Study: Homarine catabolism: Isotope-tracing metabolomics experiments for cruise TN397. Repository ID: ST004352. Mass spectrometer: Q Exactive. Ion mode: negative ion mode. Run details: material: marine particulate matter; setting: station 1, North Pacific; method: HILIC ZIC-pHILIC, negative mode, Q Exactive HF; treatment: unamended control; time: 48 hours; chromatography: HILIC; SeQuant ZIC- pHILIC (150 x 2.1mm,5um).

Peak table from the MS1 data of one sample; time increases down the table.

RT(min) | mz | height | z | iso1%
0.08 | 112.998 | 4.3e5 | - | -
0.08 | 112.003 | 3.7e5 | - | -
0.08 | 115.039 | 3.6e5 | - | -
0.08 | 85.040 | 3.4e5 | - | -
0.08 | 88.003 | 2.8e5 | - | -
0.08 | 127.014 | 2.0e5 | - | -
0.08 | 127.039 | 1.1e5 | - | -
0.08 | 128.009 | 7.7e4 | - | -
0.10 | 100.039 | 4.5e5 | - | -
0.10 | 87.019 | 4.1e5 | - | -
0.10 | 112.039 | 3.7e5 | - | -
0.10 | 84.019 | 3.6e5 | - | -
0.10 | 189.078 | 3.1e5 | - | -
0.10 | 126.030 | 2.6e5 | - | -
0.10 | 128.034 | 2.4e5 | - | -
0.10 | 117.018 | 2.3e5 | - | -
0.10 | 154.061 | 2.2e5 | - | -
0.10 | 99.055 | 2.1e5 | - | -
0.10 | 89.023 | 1.6e5 | - | -
0.10 | 115.003 | 1.5e5 | - | -
0.10 | 129.055 | 1.3e5 | - | -
0.10 | 198.022 | 1.2e5 | - | -
0.10 | 112.014 | 1.1e5 | - | -
0.11 | 61.969 | 7.0e4 | - | -
0.13 | 146.965 | 1.9e5 | - | -
0.13 | 80.024 | 6.1e4 | - | -
0.15 | 124.087 | 2.2e5 | - | -
0.15 | 63.991 | 1.6e5 | - | -
0.15 | 61.036 | 9.3e4 | - | -
0.15 | 230.105 | 5.6e4 | - | -
0.16 | 84.950 | 3.6e5 | - | -
0.16 | 62.984 | 7.7e4 | - | -
0.18 | 91.021 | 3.4e5 | - | -
0.19 | 190.073 | 1.6e5 | - | -
0.19 | 188.094 | 1.2e5 | - | -
0.19 | 213.089 | 1.2e5 | - | -
0.19 | 164.082 | 1.1e5 | - | -
0.19 | 115.029 | 9.7e4 | - | -
0.19 | 273.077 | 6.6e4 | - | -
0.19 | 187.073 | 6.1e4 | - | -
0.19 | 83.043 | 5.5e4 | - | -
0.21 | 157.051 | 4.4e5 | - | -
0.21 | 144.056 | 2.7e5 | - | -
0.21 | 177.078 | 2.6e5 | - | -
0.21 | 225.089 | 1.2e5 | - | -
0.21 | 156.056 | 1.2e5 | - | -
0.21 | 94.040 | 1.1e5 | - | -
0.21 | 183.067 | 1.1e5 | - | -
0.21 | 158.072 | 1.0e5 | - | -
0.21 | 196.063 | 7.8e4 | - | -
0.21 | 110.071 | 6.6e4 | - | -
0.21 | 61.004 | 5.7e4 | - | -
0.21 | 191.057 | 5.4e4 | - | -
0.21 | 211.073 | 4.8e4 | - | -
0.21 | 164.057 | 4.7e4 | - | -
0.21 | 255.100 | 4.3e4 | - | -
0.21 | 187.098 | 3.9e4 | - | -
0.23 | 68.024 | 7.0e4 | - | -
0.23 | 243.100 | 4.5e4 | - | -
0.26 | 61.017 | 4.1e5 | - | -
0.26 | 114.935 | 9.2e4 | - | -
0.29 | 117.091 | 9.2e4 | - | -
0.32 | 61.001 | 3.7e5 | - | -
0.32 | 134.046 | 4.1e4 | - | -
0.32 | 151.039 | 4.1e4 | - | -
0.33 | 90.970 | 4.8e4 | - | -
0.33 | 218.105 | 4.0e4 | - | -
0.33 | 115.014 | 3.9e4 | - | -
0.37 | 61.969 | 5.9e4 | - | -
0.38 | 248.766 | 7.4e4 | - | -
0.38 | 211.912 | 5.7e4 | - | -
0.38 | 249.177 | 4.8e4 | - | -
0.40 | 222.970 | 3.9e4 | - | -
0.43 | 63.991 | 4.4e4 | - | -
0.45 | 213.089 | 9.1e4 | - | -
0.45 | 239.107 | 3.8e4 | - | -
0.46 | 94.004 | 6.3e4 | - | -
0.46 | 80.011 | 4.7e4 | - | -
0.48 | 116.933 | 5.9e4 | - | -
0.48 | 66.017 | 5.2e4 | - | -
0.48 | 229.084 | 3.8e4 | - | -
0.49 | 61.037 | 7.9e4 | - | -
0.51 | 336.328 | 7.1e4 | - | -
0.51 | 199.062 | 4.3e4 | - | -
0.51 | 189.089 | 4.3e4 | - | -
0.52 | 246.057 | 4.3e4 | - | -
0.54 | 169.051 | 5.5e4 | - | -
0.55 | 116.034 | 5.2e4 | - | -
0.55 | 91.039 | 5.1e4 | - | -
0.57 | 210.078 | 1.1e5 | - | -
0.57 | 131.043 | 8.0e4 | - | -
0.57 | 239.106 | 7.6e4 | - | -
0.57 | 176.057 | 7.0e4 | - | -
0.57 | 160.070 | 4.9e4 | - | -
0.57 | 187.098 | 3.8e4 | - | -
0.59 | 137.071 | 4.5e4 | - | -
0.60 | 179.057 | 6.4e4 | - | -
0.60 | 211.073 | 5.5e4 | - | -
0.60 | 215.009 | 5.3e4 | - | -
0.62 | 83.043 | 7.0e4 | - | -
0.62 | 146.024 | 4.7e4 | - | -
0.63 | 80.011 | 5.0e4 | - | -
0.65 | 114.935 | 1.0e5 | - | -
0.65 | 74.993 | 6.3e4 | - | -
0.65 | 116.933 | 4.2e4 | - | -
0.66 | 108.056 | 3.5e5 | - | -
0.66 | 94.040 | 1.6e5 | - | -
0.66 | 120.019 | 1.4e5 | - | -
0.66 | 112.051 | 1.4e5 | - | -
0.66 | 148.062 | 1.3e5 | - | -
0.66 | 123.019 | 1.2e5 | - | -
0.66 | 137.046 | 1.1e5 | - | -
0.66 | 199.073 | 9.5e4 | - | -
0.66 | 228.089 | 9.1e4 | - | -
0.66 | 122.071 | 9.0e4 | - | -
0.66 | 117.020 | 8.8e4 | - | -
0.66 | 68.024 | 8.1e4 | - | -
0.66 | 80.024 | 7.8e4 | - | -
0.66 | 121.059 | 7.6e4 | - | -
0.66 | 96.044 | 7.1e4 | - | -
0.66 | 139.062 | 6.8e4 | - | -
0.66 | 125.071 | 6.7e4 | - | -
0.66 | 147.055 | 6.2e4 | - | -
0.66 | 154.061 | 5.6e4 | - | -
0.66 | 96.019 | 5.2e4 | - | -
0.66 | 137.054 | 5.2e4 | - | -
0.66 | 115.014 | 4.7e4 | - | -
0.66 | 178.073 | 3.9e4 | - | -
0.68 | 216.089 | 1.1e5 | - | -
0.68 | 61.003 | 1.0e5 | - | -
0.68 | 218.105 | 5.1e4 | - | -
0.68 | 123.030 | 4.8e4 | - | -
0.68 | 311.169 | 4.6e4 | - | -
0.70 | 61.027 | 1.2e5 | - | -
0.70 | 214.080 | 1.0e5 | - | -
0.70 | 238.128 | 5.8e4 | - | -
0.71 | 155.035 | 5.3e4 | - | -
0.71 | 99.044 | 4.6e4 | - | -
0.71 | 178.061 | 4.5e4 | - | -
0.71 | 107.060 | 4.4e4 | - | -
0.71 | 227.201 | 4.2e4 | - | -
0.73 | 213.089 | 8.7e4 | - | -
0.73 | 473.283 | 5.3e4 | - | -
0.73 | 119.048 | 4.6e4 | - | -
0.73 | 159.030 | 4.6e4 | - | -
0.74 | 191.057 | 6.4e4 | - | -
0.74 | 108.044 | 5.5e4 | - | -
0.74 | 63.991 | 4.0e4 | - | -
0.79 | 61.027 | 1.1e5 | - | -
0.79 | 112.014 | 5.1e4 | - | -
0.79 | 79.956 | 4.7e4 | - | -
0.80 | 214.081 | 9.0e4 | - | -
0.82 | 117.019 | 9.8e4 | - | -
0.82 | 93.028 | 6.7e4 | - | -
0.82 | 178.073 | 4.5e4 | - | -
0.83 | 124.051 | 4.3e5 | - | -
0.83 | 61.001 | 4.2e5 | - | -
0.83 | 146.071 | 2.5e5 | - | -
0.83 | 198.078 | 1.9e5 | - | -
0.83 | 158.046 | 1.5e5 | - | -
0.83 | 185.083 | 1.2e5 | - | -
0.83 | 95.060 | 1.1e5 | - | -
0.83 | 213.089 | 1.0e5 | - | -
0.83 | 119.035 | 9.5e4 | - | -
0.83 | 176.082 | 6.8e4 | - | -
0.83 | 169.051 | 6.5e4 | - | -
0.83 | 164.065 | 5.9e4 | - | -
0.83 | 96.044 | 5.8e4 | - | -
0.83 | 172.070 | 5.5e4 | - | -
0.83 | 205.073 | 4.6e4 | - | -
0.85 | 235.121 | 1.0e5 | - | -
0.85 | 80.024 | 7.7e4 | - | -
0.85 | 187.073 | 7.1e4 | - | -
0.85 | 131.043 | 5.7e4 | - | -
0.85 | 149.054 | 5.1e4 | - | -
0.85 | 197.083 | 5.0e4 | - | -
0.85 | 178.062 | 4.7e4 | - | -
0.85 | 229.084 | 4.6e4 | - | -
0.85 | 139.062 | 4.6e4 | - | -
0.86 | 248.767 | 5.2e4 | - | -
0.86 | 211.073 | 4.7e4 | - | -
0.86 | 124.000 | 4.7e4 | - | -
0.88 | 147.055 | 5.3e4 | - | -
0.88 | 200.057 | 5.1e4 | - | -
0.90 | 108.032 | 4.5e4 | - | -
0.93 | 143.035 | 8.5e4 | - | -
0.96 | 99.055 | 5.1e4 | - | -
0.99 | 215.009 | 6.4e4 | - | -
0.99 | 170.996 | 6.1e4 | - | -
0.99 | 222.970 | 5.6e4 | - | -
1.00 | 146.046 | 1.0e5 | - | -
1.00 | 213.089 | 8.9e4 | - | -
1.00 | 137.071 | 5.7e4 | - | -
1.00 | 178.073 | 5.1e4 | - | -
1.00 | 200.057 | 5.1e4 | - | -
1.02 | 61.003 | 1.3e5 | - | -
1.02 | 117.020 | 1.1e5 | - | -
1.02 | 191.057 | 4.7e4 | - | -
1.05 | 473.283 | 4.7e4 | - | -
1.06 | 203.093 | 9.1e4 | - | -
1.06 | 155.035 | 8.6e4 | - | -
1.06 | 96.019 | 5.4e4 | - | -
1.06 | 115.014 | 4.1e4 | - | -
1.09 | 85.003 | 6.2e4 | - | -
1.11 | 214.081 | 6.6e4 | - | -
1.12 | 114.935 | 8.7e4 | - | -
1.14 | 61.005 | 6.3e4 | - | -
1.14 | 91.039 | 5.8e4 | - | -
1.15 | 117.019 | 7.5e4 | - | -
1.17 | 134.046 | 3.9e4 | - | -
1.18 | 110.071 | 5.9e4 | - | -
1.20 | 311.169 | 5.4e4 | - | -
1.21 | 265.148 | 6.6e4 | - | -
1.21 | 106.097 | 4.9e4 | - | -
1.21 | 109.941 | 4.8e4 | - | -
1.23 | 248.766 | 8.5e4 | - | -
1.23 | 249.178 | 7.1e4 | - | -
1.23 | 379.076 | 4.4e4 | - | -
1.23 | 105.982 | 4.3e4 | - | -
1.23 | 165.040 | 4.0e4 | - | -
1.24 | 298.943 | 4.3e5 | - | -
1.24 | 61.002 | 3.8e5 | - | -
1.24 | 351.045 | 1.6e5 | - | -
1.24 | 401.028 | 8.1e4 | - | -
1.24 | 178.062 | 6.1e4 | - | -
1.24 | 176.093 | 5.8e4 | - | -
1.24 | 429.073 | 5.2e4 | - | -
1.24 | 116.034 | 5.1e4 | - | -
1.24 | 243.100 | 4.5e4 | - | -
1.24 | 112.984 | 4.5e4 | - | -
1.26 | 365.061 | 1.3e5 | - | -
1.26 | 93.028 | 7.3e4 | - | -
1.26 | 68.024 | 7.0e4 | - | -
1.26 | 125.071 | 6.8e4 | - | -
1.26 | 143.035 | 5.7e4 | - | -
1.26 | 137.071 | 4.5e4 | - | -
1.27 | 337.015 | 7.0e4 | - | -
1.27 | 196.062 | 6.2e4 | - | -
1.27 | 159.030 | 5.5e4 | - | -
1.27 | 160.070 | 5.3e4 | - | -
1.27 | 126.066 | 5.1e4 | - | -
1.27 | 417.023 | 4.3e4 | - | -
1.27 | 85.003 | 3.9e4 | - | -
1.29 | 315.064 | 1.7e5 | - | -
1.29 | 277.145 | 1.0e5 | - | -
1.29 | 139.937 | 4.9e4 | - | -
1.29 | 112.014 | 4.5e4 | - | -
1.30 | 301.048 | 1.7e5 | - | -
1.30 | 287.033 | 1.4e5 | - | -
1.30 | 227.202 | 9.5e4 | - | -
1.30 | 200.173 | 8.5e4 | - | -
1.30 | 147.030 | 7.9e4 | - | -
1.30 | 168.989 | 7.8e4 | - | -
1.30 | 269.212 | 6.8e4 | - | -
1.30 | 197.154 | 5.9e4 | - | -
1.30 | 134.894 | 5.0e4 | - | -
1.30 | 115.014 | 5.0e4 | - | -
1.30 | 239.113 | 4.5e4 | - | -
1.30 | 193.073 | 4.0e4 | - | -
1.32 | 309.171 | 8.9e4 | - | -
1.32 | 203.093 | 4.9e4 | - | -
1.32 | 273.077 | 4.5e4 | - | -
1.34 | 237.035 | 1.5e5 | - | -
1.34 | 241.144 | 8.1e4 | - | -
1.34 | 353.010 | 7.9e4 | - | -
1.34 | 221.154 | 7.4e4 | - | -
1.34 | 239.129 | 7.3e4 | - | -
1.34 | 315.160 | 4.5e4 | - | -
1.34 | 327.161 | 4.1e4 | - | -
1.35 | 273.003 | 8.1e4 | - | -
1.35 | 251.051 | 7.3e4 | - | -
1.35 | 313.181 | 6.6e4 | - | -
1.37 | 401.088 | 1.3e5 | - | -
1.37 | 201.149 | 4.5e4 | - | -
1.38 | 213.089 | 9.0e4 | - | -
1.38 | 207.066 | 7.5e4 | - | -
1.38 | 187.133 | 7.3e4 | - | -
1.38 | 203.013 | 6.6e4 | - | -
1.38 | 233.155 | 4.6e4 | - | -
1.40 | 118.991 | 2.0e5 | - | -
1.40 | 179.071 | 1.5e5 | - | -
1.40 | 185.154 | 1.5e5 | - | -
1.40 | 161.046 | 1.5e5 | - | -
1.40 | 228.089 | 6.7e4 | - | -
1.40 | 253.145 | 5.7e4 | - | -
1.40 | 154.061 | 5.7e4 | - | -
1.40 | 218.105 | 5.4e4 | - | -
1.40 | 108.044 | 4.8e4 | - | -
1.40 | 343.155 | 4.6e4 | - | -
1.41 | 213.149 | 9.1e4 | - | -
1.41 | 178.062 | 5.5e4 | - | -
1.43 | 173.118 | 2.7e5 | - | -
1.44 | 61.036 | 9.3e4 | - | -
1.44 | 221.082 | 7.9e4 | - | -
1.44 | 347.187 | 3.8e4 | - | -
1.46 | 177.091 | 2.9e5 | - | -
1.46 | 313.145 | 1.6e5 | - | -
1.46 | 385.166 | 1.2e5 | - | -
1.46 | 173.005 | 9.1e4 | - | -
1.46 | 288.998 | 8.0e4 | - | -
1.47 | 171.067 | 4.3e5 | - | -
1.47 | 159.067 | 3.9e5 | - | -
1.47 | 108.056 | 3.7e5 | - | -
1.47 | 186.078 | 3.4e5 | - | -
1.47 | 158.046 | 1.6e5 | - | -
1.47 | 119.060 | 1.5e5 | - | -
1.47 | 202.073 | 1.5e5 | - | -
1.47 | 135.030 | 1.5e5 | - | -
1.47 | 146.035 | 1.4e5 | - | -
1.47 | 185.083 | 1.3e5 | - | -
1.47 | 211.912 | 1.3e5 | - | -
1.47 | 119.035 | 1.1e5 | - | -
1.47 | 117.019 | 1.0e5 | - | -
1.47 | 147.030 | 1.0e5 | - | -
1.47 | 225.089 | 1.0e5 | - | -
1.47 | 155.035 | 1.0e5 | - | -
1.47 | 142.040 | 9.4e4 | - | -
1.47 | 212.235 | 9.1e4 | - | -
1.47 | 150.030 | 8.2e4 | - | -
1.47 | 199.134 | 7.1e4 | - | -
1.47 | 116.034 | 6.5e4 | - | -
1.47 | 331.192 | 6.0e4 | - | -
1.47 | 99.055 | 5.0e4 | - | -
1.47 | 199.062 | 4.9e4 | - | -
1.49 | 225.007 | 2.7e5 | - | -
1.49 | 185.118 | 8.3e4 | - | -
1.49 | 215.165 | 8.0e4 | - | -
1.49 | 199.097 | 7.4e4 | - | -
1.49 | 196.062 | 6.6e4 | - | -
1.49 | 243.100 | 5.9e4 | - | -
1.49 | 238.128 | 5.3e4 | - | -
1.49 | 179.057 | 4.8e4 | - | -
1.50 | 319.140 | 4.2e5 | 1 | 13
1.50 | 208.990 | 9.2e4 | - | -
1.50 | 109.941 | 4.6e4 | - | -
1.52 | 122.035 | 4.3e5 | - | -
1.52 | 61.115 | 2.7e5 | - | -
1.52 | 159.102 | 1.6e5 | - | -
1.52 | 163.076 | 1.1e5 | - | -
1.52 | 176.082 | 6.9e4 | - | -
1.52 | 100.003 | 6.6e4 | - | -
1.52 | 93.020 | 6.5e4 | - | -
1.52 | 134.054 | 6.5e4 | - | -
1.52 | 83.043 | 5.8e4 | - | -
1.52 | 148.112 | 5.5e4 | - | -
1.52 | 119.048 | 4.4e4 | - | -
1.53 | 61.001 | 4.6e5 | - | -
1.53 | 179.034 | 1.9e5 | - | -
1.53 | 173.022 | 9.2e4 | - | -
1.53 | 212.017 | 5.3e4 | - | -
1.55 | 375.166 | 1.2e5 | - | -
1.55 | 283.637 | 6.0e4 | - | -
1.56 | 61.027 | 1.2e5 | - | -
1.56 | 141.091 | 8.1e4 | - | -
1.56 | 283.630 | 5.4e4 | - | -
1.58 | 214.968 | 2.4e5 | - | -
1.58 | 311.187 | 1.0e5 | - | -
1.58 | 117.091 | 7.5e4 | - | -
1.59 | 210.059 | 1.5e5 | - | -
1.59 | 165.019 | 1.5e5 | - | -
1.59 | 284.268 | 1.4e5 | - | -
1.59 | 61.004 | 1.1e5 | - | -
1.59 | 134.059 | 9.9e4 | - | -
1.59 | 216.965 | 8.1e4 | - | -
1.59 | 239.106 | 8.1e4 | - | -
1.59 | 147.055 | 7.8e4 | - | -
1.59 | 176.057 | 7.5e4 | - | -
1.59 | 134.894 | 4.3e4 | - | -
1.61 | 129.091 | 4.6e5 | - | -
1.61 | 242.176 | 3.6e5 | - | -
1.61 | 197.081 | 3.5e5 | 1 | 19
1.61 | 159.007 | 2.1e5 | - | -
1.61 | 214.082 | 1.6e5 | - | -
1.61 | 165.040 | 1.2e5 | - | -
1.61 | 93.045 | 9.2e4 | - | -
1.61 | 193.013 | 4.9e4 | - | -
1.62 | 171.102 | 3.1e5 | - | -
1.62 | 141.001 | 1.5e5 | - | -
1.62 | 329.124 | 5.2e4 | - | -
1.62 | 134.046 | 5.0e4 | - | -
1.62 | 228.070 | 4.8e4 | - | -
1.64 | 227.108 | 3.5e5 | 1 | 19
1.64 | 145.086 | 1.8e5 | - | -
1.64 | 185.027 | 8.8e4 | - | -
1.64 | 173.118 | 8.7e4 | - | -
1.64 | 61.006 | 7.8e4 | - | -
1.64 | 336.328 | 7.3e4 | - | -
1.65 | 110.071 | 8.2e4 | - | -
1.65 | 92.026 | 6.9e4 | - | -
1.65 | 226.994 | 5.8e4 | - | -
1.65 | 151.050 | 5.0e4 | - | -
1.68 | 207.012 | 3.2e5 | - | -
1.68 | 112.984 | 1.6e5 | - | -
1.68 | 61.036 | 1.2e5 | - | -
1.68 | 239.113 | 4.7e4 | - | -
1.68 | 97.003 | 4.5e4 | - | -
1.70 | 91.039 | 8.5e4 | - | -
1.70 | 99.008 | 4.4e4 | - | -
1.71 | 300.182 | 2.0e5 | - | -
1.71 | 227.092 | 1.6e5 | - | -
